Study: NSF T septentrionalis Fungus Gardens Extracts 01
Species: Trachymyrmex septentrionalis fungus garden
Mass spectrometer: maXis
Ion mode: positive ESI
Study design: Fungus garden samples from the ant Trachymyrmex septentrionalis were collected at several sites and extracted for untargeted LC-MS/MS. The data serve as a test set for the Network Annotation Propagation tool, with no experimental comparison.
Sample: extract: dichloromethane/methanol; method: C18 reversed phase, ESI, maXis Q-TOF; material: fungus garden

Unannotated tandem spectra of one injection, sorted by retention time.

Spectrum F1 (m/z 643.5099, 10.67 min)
++++, 50-100%:
177.0927 / 193.1182 / 337.2331
+++, 20-50%:
338.2362 / 497.3775
++, 5-20%:
173.1017 / 218.1390 / 265.1754 / 269.2350 / 274.1240 / 298.0700 / 319.2945 / 349.1342 / 498.3881 / 601.3517 / 640.5757 / 641.5601 / 641.6754

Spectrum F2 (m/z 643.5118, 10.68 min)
++++, 50-100%:
177.0871 / 193.1221 / 337.2330 / 497.3784
+++, 20-50%:
338.2343
++, 5-20%:
232.0271 / 244.0220 / 265.1751 / 333.1049 / 339.2415 / 353.2692 / 362.3431 / 402.2274 / 498.3859 / 503.2834 / 641.5143
+, 0-5%:
269.1226 / 350.2812

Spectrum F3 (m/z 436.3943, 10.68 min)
++++, 50-100%:
436.3937
+, 0-5%:
226.2221 / 233.1567 / 242.1850 / 251.1670 / 270.2490 / 272.2462 / 324.2795 / 325.2785 / 336.2723 / 337.2734 / 352.3662 / 364.3126 / 380.2008 / 389.4221 / 433.4340 / 434.3719 / 434.8893

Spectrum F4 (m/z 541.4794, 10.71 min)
++++, 50-100%:
541.4770
++, 5-20%:
167.9933 / 231.0788 / 232.0855 / 262.2198 / 279.2438 / 281.2311 / 282.2772 / 283.3036 / 295.2044 / 296.2129 / 319.1557 / 370.2593 / 377.3158 / 469.3642 / 512.5000 / 538.4747 / 539.3987

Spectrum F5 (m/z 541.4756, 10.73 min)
++++, 50-100%:
541.4772
++, 5-20%:
208.1226 / 222.2243 / 236.2436 / 243.2153 / 259.2523 / 262.2165 / 263.2233 / 269.1966 / 283.2846 / 295.2178 / 307.2911 / 338.3422 / 376.3521 / 452.3558 / 538.4774 / 539.2067 / 539.3542

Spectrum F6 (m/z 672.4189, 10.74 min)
++++, 50-100%:
655.3885
+++, 20-50%:
279.1590 / 327.0725 / 337.2397 / 529.2540 / 531.3735 / 543.2666 / 551.3328 / 553.3237 / 577.3397 / 656.4035 / 669.6210
++, 5-20%:
177.0943 / 195.0697 / 267.0916 / 538.2832 / 552.3288 / 669.4810

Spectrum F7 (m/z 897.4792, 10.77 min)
++++, 50-100%:
563.2304 / 619.2820
+++, 20-50%:
564.2302 / 620.2975 / 675.3488
++, 5-20%:
415.1641 / 416.1829 / 471.2410 / 565.2224 / 621.2958 / 623.8362 / 676.3495 / 711.2949 / 712.2717 / 731.4172 / 733.4274
+, 0-5%:
730.2681 / 786.4894

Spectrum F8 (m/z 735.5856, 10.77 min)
++++, 50-100%:
391.2570
++, 5-20%:
192.1061 / 239.0925 / 281.2468 / 295.2119 / 298.1389 / 409.2804 / 467.2343 / 493.3914 / 521.3934 / 522.4020 / 539.4025 / 540.4208 / 608.3992 / 623.4797 / 651.5222 / 731.4255 / 733.5293

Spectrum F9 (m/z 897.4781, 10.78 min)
++++, 50-100%:
563.2262 / 564.2300
+++, 20-50%:
619.2870 / 675.3534 / 676.3512
++, 5-20%:
250.1171 / 415.1709 / 539.4432 / 563.3357 / 565.2253 / 620.2993 / 621.2868 / 662.4693 / 677.3741 / 711.2698 / 712.2866
+, 0-5%:
513.2404 / 824.4089

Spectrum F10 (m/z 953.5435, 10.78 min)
++++, 50-100%:
415.1678 / 563.2244 / 564.2345 / 619.2805 / 675.3574 / 731.4156
+++, 20-50%:
205.1246 / 565.2401 / 620.2943
++, 5-20%:
527.3115 / 675.4375 / 676.3471 / 677.3651 / 711.2780 / 712.2868 / 730.2756 / 733.4397 / 734.4507

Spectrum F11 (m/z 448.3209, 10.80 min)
++++, 50-100%:
448.3219
+++, 20-50%:
310.1735 / 366.2396
++, 5-20%:
214.1652 / 238.2475 / 282.1848 / 293.1555 / 311.1863 / 312.1953 / 323.2376 / 349.2207 / 351.2155 / 365.2324 / 367.2484 / 367.2979 / 377.2428 / 392.2504 / 393.2668

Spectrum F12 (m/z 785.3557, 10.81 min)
++++, 50-100%:
309.2812
+++, 20-50%:
310.2839 / 563.2225 / 564.2300
++, 5-20%:
201.0853 / 275.1965 / 297.1835 / 356.1872 / 415.1704 / 489.2709 / 501.0493 / 527.4739 / 537.4802 / 563.2654 / 575.5070 / 619.2866 / 621.2756 / 625.3882

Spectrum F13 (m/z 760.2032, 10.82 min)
++++, 50-100%:
355.0688
+++, 20-50%:
224.0653 / 225.0463 / 266.9954 / 299.0610 / 356.0631 / 357.0666 / 705.5086 / 757.5891 / 758.5734
++, 5-20%:
281.0506 / 283.2634 / 285.0086 / 341.0152 / 374.0839 / 429.0937 / 466.4209 / 745.6647

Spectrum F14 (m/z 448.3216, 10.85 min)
++++, 50-100%:
448.3211
+++, 20-50%:
366.2421
++, 5-20%:
310.1803 / 367.2453
+, 0-5%:
241.2802 / 253.1459 / 254.1160 / 293.1512 / 338.2480 / 339.2533 / 349.2218 / 351.2261 / 393.2637 / 405.2986 / 407.2842 / 408.2852 / 433.2979 / 434.2981

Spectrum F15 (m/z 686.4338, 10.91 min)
++++, 50-100%:
669.4052
+++, 20-50%:
239.0568 / 557.2753 / 565.3466 / 670.4088
++, 5-20%:
215.0507 / 222.0510 / 240.0550 / 431.1448 / 439.2028 / 465.2076 / 479.2445 / 543.2631 / 544.2667 / 558.2892 / 591.3641 / 592.3545 / 671.4068

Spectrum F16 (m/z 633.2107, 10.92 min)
++++, 50-100%:
396.1462 / 466.2245
+++, 20-50%:
340.0873 / 354.1038 / 410.1578 / 467.2221 / 633.2043
++, 5-20%:
187.1103 / 191.0571 / 208.1384 / 225.0445 / 316.2336 / 342.0795 / 356.0959 / 397.1465 / 410.2430 / 411.1681 / 468.2270

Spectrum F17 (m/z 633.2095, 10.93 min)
++++, 50-100%:
396.1448 / 466.2233
+++, 20-50%:
299.2347 / 340.0811 / 354.0972 / 410.1610 / 411.1647 / 467.2278 / 633.2031
++, 5-20%:
243.1777 / 244.1750 / 245.1380 / 300.2375 / 326.0641 / 355.1045 / 397.1429 / 398.1428 / 468.2219

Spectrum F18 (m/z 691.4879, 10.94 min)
++++, 50-100%:
689.4985
+++, 20-50%:
453.2200 / 565.3403 / 577.3735 / 691.4926
++, 5-20%:
251.0594 / 327.0791 / 439.2025 / 440.2111 / 454.2220 / 523.4670 / 537.4982 / 538.5021 / 566.3534 / 578.3724 / 579.3739 / 671.4154 / 687.4341

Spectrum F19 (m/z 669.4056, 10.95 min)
++++, 50-100%:
327.0766 / 453.2201 / 565.3436 / 591.3601
+++, 20-50%:
353.0957 / 431.1427 / 439.2103 / 440.2100 / 454.2246 / 465.2141 / 466.2190 / 479.2288 / 480.2350 / 543.2621 / 557.2892 / 592.3591
++, 5-20%:
424.7712 / 558.2737

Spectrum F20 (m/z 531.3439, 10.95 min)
++++, 50-100%:
404.2433 / 432.2408
+++, 20-50%:
433.2389
++, 5-20%:
167.9953 / 168.9944 / 211.1997 / 251.0547 / 269.2386 / 282.2775 / 322.3063 / 364.3574 / 405.2480 / 406.2379 / 434.2437 / 529.4016
+, 0-5%:
270.2430 / 270.3141 / 431.2663

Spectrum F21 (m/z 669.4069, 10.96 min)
++++, 50-100%:
327.0798 / 353.0905 / 439.2075 / 465.2147 / 565.3404 / 591.3640
+++, 20-50%:
239.0565 / 431.1349 / 440.2081 / 453.2161 / 464.2518 / 479.2333 / 480.2485 / 557.2775 / 566.3431 / 567.3375 / 667.5634 / 669.4070

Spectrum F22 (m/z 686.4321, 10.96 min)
++++, 50-100%:
239.0538 / 565.3453 / 591.3589 / 669.4105 / 670.4076
+++, 20-50%:
195.0647 / 221.0471 / 465.2172 / 543.2630 / 566.3510
++, 5-20%:
327.0781 / 439.1979 / 453.2140 / 454.2235 / 479.2327 / 544.2686 / 577.3669 / 577.3922

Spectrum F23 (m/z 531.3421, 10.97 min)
++++, 50-100%:
404.2462 / 432.2363
+++, 20-50%:
167.9916 / 405.2499 / 433.2425 / 434.2355
++, 5-20%:
168.9946 / 169.0067 / 179.9916 / 191.1828 / 269.2240 / 282.2768 / 308.2300 / 335.2768 / 404.6757 / 405.2888 / 514.5061 / 529.5369

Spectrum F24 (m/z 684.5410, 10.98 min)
++++, 50-100%:
239.0553 / 241.0702 / 591.3624 / 669.4052
+++, 20-50%:
479.2306 / 557.2783 / 565.3461 / 566.3448 / 592.3629 / 670.4114
++, 5-20%:
221.0414 / 223.0609 / 297.1343 / 431.1430 / 439.1993 / 453.2163 / 465.2176 / 543.2708

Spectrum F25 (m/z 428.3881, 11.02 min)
++++, 50-100%:
428.3870
++, 5-20%:
231.0978 / 259.1850 / 314.1884 / 373.1772 / 415.3200
+, 0-5%:
233.1964 / 357.3119

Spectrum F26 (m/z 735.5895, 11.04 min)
++++, 50-100%:
391.2588 / 521.3961
+++, 20-50%:
279.1374 / 409.2627 / 733.5275
++, 5-20%:
195.0022 / 207.1208 / 233.1292 / 299.2593 / 392.2644 / 427.2921 / 497.2813 / 522.3953 / 539.4084 / 593.3652 / 607.4028 / 651.5329 / 733.4555

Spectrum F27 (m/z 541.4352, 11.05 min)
++++, 50-100%:
401.2794 / 541.4302
+++, 20-50%:
174.0761 / 303.1915 / 402.2812
++, 5-20%:
189.1669 / 255.0449 / 262.1276 / 267.0275 / 275.1396 / 300.9405 / 324.1946 / 360.1914 / 375.2633 / 382.2680 / 385.2253 / 512.4755 / 539.3987

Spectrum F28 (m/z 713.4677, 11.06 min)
++++, 50-100%:
523.4698 / 713.4652
+++, 20-50%:
195.0044 / 524.4747
++, 5-20%:
209.1376 / 299.2670 / 341.2433 / 389.1050 / 419.2164 / 453.2245 / 525.4698 / 526.4894 / 566.3414 / 579.2648 / 655.5376 / 692.5095 / 693.4885 / 693.5463

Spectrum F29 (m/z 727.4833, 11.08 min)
++++, 50-100%:
727.4824
++, 5-20%:
537.4905 / 538.4945 / 552.4990 / 684.4254 / 706.5098 / 707.5090 / 723.5127 / 724.5132
+, 0-5%:
195.0049 / 215.0438 / 219.1753 / 580.3702 / 581.3613 / 669.4087 / 708.5231 / 725.5002 / 725.5833

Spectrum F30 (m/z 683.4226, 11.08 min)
++++, 50-100%:
683.4197
+++, 20-50%:
221.0420 / 239.0558
++, 5-20%:
195.0675 / 222.0535 / 223.0587 / 241.0724 / 295.1203 / 431.1375 / 453.2264 / 551.3256 / 557.2689 / 558.2820 / 565.3465 / 591.3626 / 605.3646 / 663.4484 / 669.4132
